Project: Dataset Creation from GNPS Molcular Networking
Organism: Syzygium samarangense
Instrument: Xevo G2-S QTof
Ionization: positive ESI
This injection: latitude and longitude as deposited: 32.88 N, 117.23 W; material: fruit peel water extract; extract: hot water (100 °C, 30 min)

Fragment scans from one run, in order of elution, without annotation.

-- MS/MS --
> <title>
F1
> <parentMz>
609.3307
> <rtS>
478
Product m/z,rel. int.
593.2963,41
589.5297,51
524.6335,46
519.7896,46
432.2149,100
386.7350,38
345.7164,46
343.9914,44
340.8338,38
325.9177,44
309.1838,46
272.1398,41
255.7540,46
240.9841,51
169.0390,41
124.0018,46
115.0886,67

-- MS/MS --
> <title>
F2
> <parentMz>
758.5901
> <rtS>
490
Product m/z,rel. int.
184.0726,100
124.9995,13
86.0965,12

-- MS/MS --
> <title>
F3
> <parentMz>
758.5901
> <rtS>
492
Product m/z,rel. int.
184.0726,100
124.9995,13
86.0946,15

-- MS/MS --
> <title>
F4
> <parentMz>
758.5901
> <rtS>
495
Product m/z,rel. int.
184.0726,100
124.9995,14
86.0946,15

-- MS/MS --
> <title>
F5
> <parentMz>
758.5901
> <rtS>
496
Product m/z,rel. int.
184.0726,100
124.9995,14
86.0946,14

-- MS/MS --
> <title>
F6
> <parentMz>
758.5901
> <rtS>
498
Product m/z,rel. int.
184.0726,100
124.9995,14
86.0946,12

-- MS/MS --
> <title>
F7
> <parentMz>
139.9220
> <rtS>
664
Product m/z,rel. int.
59.9296,42
57.9365,100

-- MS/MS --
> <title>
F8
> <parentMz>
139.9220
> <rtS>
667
Product m/z,rel. int.
98.9603,12
68.9391,13
67.9422,11
61.9291,20
59.9312,76
57.9365,100

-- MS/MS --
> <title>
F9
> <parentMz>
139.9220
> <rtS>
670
Product m/z,rel. int.
98.9644,6
97.9027,5
87.0007,5
85.9314,5
67.9354,6
61.9291,11
59.9296,73
58.9359,6
57.9334,100

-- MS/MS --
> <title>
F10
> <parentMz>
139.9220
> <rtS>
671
Product m/z,rel. int.
67.9354,5
61.9323,6
60.9396,6
59.9312,72
57.9349,100

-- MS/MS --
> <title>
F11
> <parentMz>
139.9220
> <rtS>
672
Product m/z,rel. int.
84.9424,6
67.9388,8
61.9275,24
59.9312,77
57.9334,100
56.9657,13
55.9326,6

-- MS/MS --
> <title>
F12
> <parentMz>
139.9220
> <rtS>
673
Product m/z,rel. int.
61.9323,8
60.9285,11
59.9328,70
57.9365,100
56.9657,8

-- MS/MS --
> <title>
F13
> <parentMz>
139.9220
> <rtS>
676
Product m/z,rel. int.
100.9548,5
98.9542,4
85.9352,5
84.9386,8
83.9365,4
67.9354,6
59.9296,55
58.9422,8
57.9365,100
56.9657,35
55.9311,5
